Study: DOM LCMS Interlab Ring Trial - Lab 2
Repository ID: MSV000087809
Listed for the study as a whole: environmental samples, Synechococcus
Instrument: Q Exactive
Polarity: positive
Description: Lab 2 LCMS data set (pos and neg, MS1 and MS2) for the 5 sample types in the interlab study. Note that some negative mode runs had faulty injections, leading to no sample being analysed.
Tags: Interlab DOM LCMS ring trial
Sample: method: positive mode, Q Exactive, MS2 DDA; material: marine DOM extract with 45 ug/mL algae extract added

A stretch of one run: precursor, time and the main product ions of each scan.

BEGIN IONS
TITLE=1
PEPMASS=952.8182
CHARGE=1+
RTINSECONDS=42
164.921 4
277.089 24
363.033 53
439.142 100
447.388 5
504.959 4
610.217 4
631.196 5
781.986 4
END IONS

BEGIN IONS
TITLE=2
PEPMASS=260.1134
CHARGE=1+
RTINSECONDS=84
152.071 18
154.086 10
160.097 8
182.081 12
186.076 6
200.092 7
214.107 29
224.092 10
242.101 6
260.111 100
END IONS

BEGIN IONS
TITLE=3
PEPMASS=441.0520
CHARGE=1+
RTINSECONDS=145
223.108 3
226.071 3
237.087 3
253.118 3
258.098 3
283.129 43
285.145 25
299.124 5
313.140 8
441.051 100
END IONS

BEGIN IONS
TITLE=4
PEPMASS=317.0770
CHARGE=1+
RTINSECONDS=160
70.065 5
81.034 6
107.086 5
121.101 5
130.086 4
135.080 4
149.096 6
177.090 6
253.119 4
317.075 100
END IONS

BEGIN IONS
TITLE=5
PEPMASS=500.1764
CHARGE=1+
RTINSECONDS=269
359.113 64
387.102 79
387.150 67
405.110 78
433.110 68
433.152 75
447.169 72
451.111 59
465.137 100
465.180 73
END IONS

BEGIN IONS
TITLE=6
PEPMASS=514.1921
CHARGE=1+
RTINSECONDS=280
327.125 42
341.103 47
373.129 60
387.104 45
401.119 61
419.131 68
447.123 78
465.138 81
479.147 100
497.159 55
END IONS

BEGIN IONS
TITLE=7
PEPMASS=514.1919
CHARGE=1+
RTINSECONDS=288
313.108 57
341.102 65
359.112 53
387.102 56
401.167 56
419.130 90
447.121 99
465.134 91
479.143 100
497.167 68
END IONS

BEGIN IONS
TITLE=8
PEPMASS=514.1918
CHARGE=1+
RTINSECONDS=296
86.097 66
171.112 52
313.107 62
387.102 52
401.116 58
419.129 88
447.119 86
465.132 80
479.143 100
479.192 59
END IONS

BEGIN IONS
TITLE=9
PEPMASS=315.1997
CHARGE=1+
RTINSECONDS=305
81.070 13
95.086 16
109.101 14
130.086 17
177.091 18
205.086 17
219.102 14
237.111 16
265.107 14
315.202 100
END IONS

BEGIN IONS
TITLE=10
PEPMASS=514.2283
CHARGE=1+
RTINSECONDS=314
359.114 70
369.135 63
387.150 63
401.114 62
401.167 75
419.125 88
447.126 76
447.180 75
465.129 86
479.154 100
END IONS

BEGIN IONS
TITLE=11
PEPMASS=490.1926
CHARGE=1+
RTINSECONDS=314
317.102 72
335.113 59
345.096 62
349.127 52
363.107 84
377.120 73
395.131 100
423.119 91
441.132 80
455.144 51
END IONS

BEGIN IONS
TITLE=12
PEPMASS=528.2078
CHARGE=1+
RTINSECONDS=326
86.097 87
171.113 59
284.197 59
355.118 60
401.119 68
419.133 61
433.147 96
461.138 94
479.152 100
493.163 90
END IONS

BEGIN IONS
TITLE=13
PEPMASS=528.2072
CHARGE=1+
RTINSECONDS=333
341.105 55
373.128 62
401.120 79
415.133 76
419.129 51
433.145 90
461.134 92
479.153 100
493.158 85
511.182 65
END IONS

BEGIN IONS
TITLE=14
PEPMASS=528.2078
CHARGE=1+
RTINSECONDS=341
313.108 48
327.124 59
355.118 55
383.107 48
387.145 55
401.118 73
433.147 100
461.136 100
479.150 94
493.161 81
END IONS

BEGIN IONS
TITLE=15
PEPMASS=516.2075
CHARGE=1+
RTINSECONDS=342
315.123 53
361.128 54
371.109 51
389.119 69
403.135 53
407.132 58
421.148 94
449.137 100
467.152 86
481.165 89
END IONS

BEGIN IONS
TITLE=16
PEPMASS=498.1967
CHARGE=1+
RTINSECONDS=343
343.118 51
371.107 54
385.169 59
403.133 78
431.120 66
431.172 66
449.137 100
463.157 71
463.202 51
481.160 55
END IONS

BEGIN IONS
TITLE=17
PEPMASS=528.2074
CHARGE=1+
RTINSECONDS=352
313.107 50
327.123 50
355.118 54
373.128 56
401.115 68
415.131 49
419.127 54
433.144 75
461.132 68
479.148 100
END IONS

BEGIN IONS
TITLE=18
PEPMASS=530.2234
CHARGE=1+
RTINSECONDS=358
343.117 65
357.134 66
375.146 64
385.125 63
403.139 94
421.152 62
435.169 65
463.160 100
481.176 63
495.181 86
END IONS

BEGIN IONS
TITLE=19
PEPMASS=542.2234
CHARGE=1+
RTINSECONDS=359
327.123 50
355.118 51
369.132 54
387.145 61
415.136 76
433.149 51
447.168 63
475.154 100
493.171 99
507.184 64
END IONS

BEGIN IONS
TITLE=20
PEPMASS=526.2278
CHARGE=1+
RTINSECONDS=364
311.128 53
353.138 59
371.151 57
381.131 53
399.147 57
431.175 71
459.166 89
477.185 76
491.188 100
509.205 53
END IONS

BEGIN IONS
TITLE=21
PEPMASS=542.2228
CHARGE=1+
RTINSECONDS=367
327.124 57
355.119 57
387.144 72
415.134 67
429.151 56
433.145 54
447.168 85
475.154 95
493.172 100
507.185 77
END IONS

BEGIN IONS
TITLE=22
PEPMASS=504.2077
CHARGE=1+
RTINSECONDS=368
303.123 55
317.102 70
377.120 84
395.132 65
405.111 56
409.149 100
423.121 61
437.138 92
455.150 81
469.162 54
END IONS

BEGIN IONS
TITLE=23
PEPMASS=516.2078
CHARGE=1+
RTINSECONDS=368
301.107 69
329.102 72
343.117 63
361.128 75
389.119 100
407.128 65
421.142 83
449.131 83
467.146 71
481.158 61
END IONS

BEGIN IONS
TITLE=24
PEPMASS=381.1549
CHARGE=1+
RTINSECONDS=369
215.107 53
243.102 72
261.112 52
271.097 56
275.128 44
289.108 67
303.123 84
321.135 51
349.128 68
381.149 100
END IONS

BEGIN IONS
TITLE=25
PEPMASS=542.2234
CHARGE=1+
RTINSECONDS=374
347.160 100
355.118 54
379.189 65
387.143 50
397.122 50
415.134 64
433.148 54
447.163 78
475.150 71
493.169 81
END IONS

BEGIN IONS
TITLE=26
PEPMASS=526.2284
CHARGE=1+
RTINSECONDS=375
311.128 52
339.123 46
371.150 52
381.131 57
399.145 63
413.157 63
431.173 90
459.165 98
477.181 100
491.188 78
END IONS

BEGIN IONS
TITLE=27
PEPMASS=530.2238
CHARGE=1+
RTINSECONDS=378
315.123 60
343.118 64
357.134 63
361.128 61
375.146 72
403.137 98
435.165 92
449.139 78
463.154 100
481.173 95
END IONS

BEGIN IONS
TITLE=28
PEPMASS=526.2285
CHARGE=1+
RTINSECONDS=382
371.149 65
381.132 54
399.143 81
413.158 59
431.172 89
449.187 56
459.164 100
477.182 91
491.185 86
509.200 56
END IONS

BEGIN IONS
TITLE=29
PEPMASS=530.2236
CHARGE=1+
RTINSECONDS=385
343.118 85
357.134 74
371.112 73
403.136 100
421.149 71
435.164 93
449.137 72
463.153 86
481.169 78
495.182 68
END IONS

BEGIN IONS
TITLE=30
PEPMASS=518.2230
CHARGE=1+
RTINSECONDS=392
331.118 69
359.112 68
363.144 72
377.123 74
391.139 100
409.149 88
419.128 64
437.140 71
451.154 87
469.172 89
END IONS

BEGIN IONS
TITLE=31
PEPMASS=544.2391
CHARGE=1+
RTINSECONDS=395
357.134 55
385.126 52
389.163 56
417.154 74
435.170 53
445.144 50
449.187 66
477.176 100
495.195 60
509.206 52
END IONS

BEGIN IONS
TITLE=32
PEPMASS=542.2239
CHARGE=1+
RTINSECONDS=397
327.123 58
355.118 52
373.127 59
387.142 59
415.133 80
433.143 53
447.160 65
475.146 80
493.163 100
507.172 61
END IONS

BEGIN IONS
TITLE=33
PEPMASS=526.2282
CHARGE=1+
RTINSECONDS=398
339.123 61
353.138 61
371.149 77
399.141 91
431.170 88
449.187 56
459.157 85
477.175 100
491.180 82
509.199 60
END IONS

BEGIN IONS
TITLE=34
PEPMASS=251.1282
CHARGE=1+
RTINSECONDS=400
107.051 21
131.085 18
135.044 28
149.096 22
173.096 29
177.091 82
191.107 100
209.117 34
219.102 87
251.126 64
END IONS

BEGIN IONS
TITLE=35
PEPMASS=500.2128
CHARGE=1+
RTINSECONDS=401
101.060 86
285.112 59
313.107 62
345.133 55
373.127 71
373.166 56
391.136 71
405.151 70
433.136 51
451.153 100
END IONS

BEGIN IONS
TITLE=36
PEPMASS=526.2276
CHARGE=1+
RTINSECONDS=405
325.144 40
339.123 52
371.148 51
399.141 64
417.155 59
431.166 63
459.156 68
477.178 100
491.184 68
509.199 47
END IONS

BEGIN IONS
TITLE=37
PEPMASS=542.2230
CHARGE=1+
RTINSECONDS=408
341.139 44
355.117 44
387.143 55
415.131 67
433.145 48
447.157 50
475.156 45
493.159 78
507.220 47
542.216 100
END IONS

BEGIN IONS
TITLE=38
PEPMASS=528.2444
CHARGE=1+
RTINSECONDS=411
327.124 52
341.140 75
359.113 51
373.124 56
383.150 55
401.164 93
433.192 58
461.185 82
479.202 100
493.210 66
END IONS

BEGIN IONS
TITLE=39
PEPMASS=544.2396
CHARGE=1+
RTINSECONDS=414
357.134 54
375.145 44
385.126 46
417.154 87
435.169 55
445.144 54
463.156 65
477.173 78
495.188 100
509.199 47
END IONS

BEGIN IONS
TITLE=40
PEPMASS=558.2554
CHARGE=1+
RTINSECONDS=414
155.070 48
329.139 45
371.151 51
399.147 57
459.167 63
463.199 45
473.176 46
491.196 100
509.153 51
509.211 58
END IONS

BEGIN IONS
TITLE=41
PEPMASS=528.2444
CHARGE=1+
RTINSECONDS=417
341.139 88
345.133 74
359.150 69
373.168 77
383.147 76
401.163 100
433.192 84
461.184 96
479.150 73
479.206 83
END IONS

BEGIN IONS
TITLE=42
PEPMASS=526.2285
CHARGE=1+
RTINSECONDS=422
325.144 51
339.123 57
357.134 54
399.140 71
417.150 78
431.163 74
449.180 51
459.203 63
477.174 100
491.179 48
END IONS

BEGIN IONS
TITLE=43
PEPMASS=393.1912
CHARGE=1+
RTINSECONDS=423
241.122 50
255.138 55
273.112 52
283.133 57
301.107 45
301.144 62
315.159 67
343.155 60
361.165 65
393.194 100
END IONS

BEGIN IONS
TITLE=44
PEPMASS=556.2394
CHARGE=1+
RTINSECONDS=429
369.133 59
401.159 56
412.320 100
429.147 75
447.165 58
461.175 53
475.155 72
489.165 73
507.184 93
521.204 72
END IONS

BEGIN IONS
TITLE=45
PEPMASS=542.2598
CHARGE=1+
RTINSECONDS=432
327.123 55
355.155 51
373.126 53
383.150 48
415.136 47
415.182 59
433.140 64
461.142 46
475.204 68
493.160 100
END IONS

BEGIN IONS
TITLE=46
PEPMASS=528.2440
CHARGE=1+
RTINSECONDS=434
299.128 51
341.139 53
369.133 57
401.160 80
419.176 64
429.152 57
433.190 53
461.179 72
479.199 100
493.205 62
END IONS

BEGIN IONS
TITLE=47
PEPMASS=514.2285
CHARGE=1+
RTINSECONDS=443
101.060 83
327.122 84
345.133 68
359.149 66
373.126 79
387.138 85
405.151 94
433.141 70
447.215 69
465.169 100
END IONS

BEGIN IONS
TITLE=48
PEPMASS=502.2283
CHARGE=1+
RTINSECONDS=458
315.123 76
333.133 71
343.117 63
361.128 95
375.143 78
393.152 95
407.165 58
421.142 82
435.164 73
453.170 100
END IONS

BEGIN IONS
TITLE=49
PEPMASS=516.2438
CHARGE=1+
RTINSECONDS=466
315.123 53
329.138 62
347.149 53
357.133 58
375.144 71
389.159 63
407.171 68
435.167 73
449.177 73
467.192 100
END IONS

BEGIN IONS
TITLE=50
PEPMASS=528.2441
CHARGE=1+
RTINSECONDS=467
327.123 47
341.138 58
359.150 46
387.142 48
401.154 63
419.168 65
429.146 48
447.161 81
451.197 45
479.186 100
END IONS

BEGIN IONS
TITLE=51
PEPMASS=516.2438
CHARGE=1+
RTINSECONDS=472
315.124 48
329.139 55
357.134 57
375.145 56
389.158 63
407.172 72
417.148 51
435.163 73
449.174 61
467.192 100
END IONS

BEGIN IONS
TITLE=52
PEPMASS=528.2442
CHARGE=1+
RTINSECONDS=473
327.124 46
341.139 56
359.149 58
369.130 52
387.140 51
401.155 80
419.171 76
447.159 65
461.168 46
479.185 100
END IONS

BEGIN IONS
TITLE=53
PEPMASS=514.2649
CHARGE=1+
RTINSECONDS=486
327.160 76
355.154 69
373.166 72
387.183 88
405.199 67
415.178 67
433.194 75
447.205 100
465.170 78
465.214 93
END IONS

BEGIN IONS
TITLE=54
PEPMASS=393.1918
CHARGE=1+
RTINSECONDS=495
241.123 37
255.138 35
259.133 30
283.131 39
301.142 55
315.157 44
333.168 46
343.152 33
361.162 53
393.187 100
END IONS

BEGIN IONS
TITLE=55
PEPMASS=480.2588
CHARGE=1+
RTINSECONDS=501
97.065 52
136.112 51
353.176 69
371.189 53
385.204 72
403.169 58
413.201 59
431.165 50
431.217 100
445.225 82
END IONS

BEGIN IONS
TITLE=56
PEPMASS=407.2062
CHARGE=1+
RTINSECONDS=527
123.080 8
255.138 8
269.153 8
283.133 8
297.148 10
315.159 11
329.174 8
347.186 7
375.180 11
407.203 100
END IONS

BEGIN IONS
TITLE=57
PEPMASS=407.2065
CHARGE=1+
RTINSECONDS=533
95.086 38
107.086 38
123.080 41
255.138 41
269.153 37
315.159 44
333.134 61
347.186 37
375.180 43
407.202 100
END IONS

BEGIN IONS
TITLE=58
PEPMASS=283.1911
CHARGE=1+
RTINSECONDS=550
57.070 91
71.086 64
95.086 88
107.086 60
109.101 100
123.117 57
127.112 53
165.164 56
233.154 53
283.193 92
END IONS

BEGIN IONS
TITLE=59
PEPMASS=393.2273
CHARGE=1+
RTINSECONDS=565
95.086 30
121.101 34
123.081 29
163.112 42
217.123 36
269.155 26
311.164 42
343.191 35
361.201 40
393.225 100
END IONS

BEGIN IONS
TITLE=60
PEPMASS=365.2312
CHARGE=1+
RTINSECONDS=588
69.070 15
81.070 15
95.086 21
107.086 13
109.101 18
119.086 12
121.101 18
123.081 14
333.205 15
365.228 100
END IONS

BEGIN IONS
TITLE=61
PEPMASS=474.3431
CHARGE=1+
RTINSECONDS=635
81.070 94
83.086 70
95.086 96
99.081 77
109.101 100
121.101 73
144.066 65
277.216 93
309.243 69
442.247 89
END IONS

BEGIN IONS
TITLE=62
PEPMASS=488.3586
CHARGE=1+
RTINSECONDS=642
81.070 67
83.086 54
95.086 92
99.081 70
109.101 73
121.101 52
125.096 57
153.055 55
185.081 54
277.216 100
END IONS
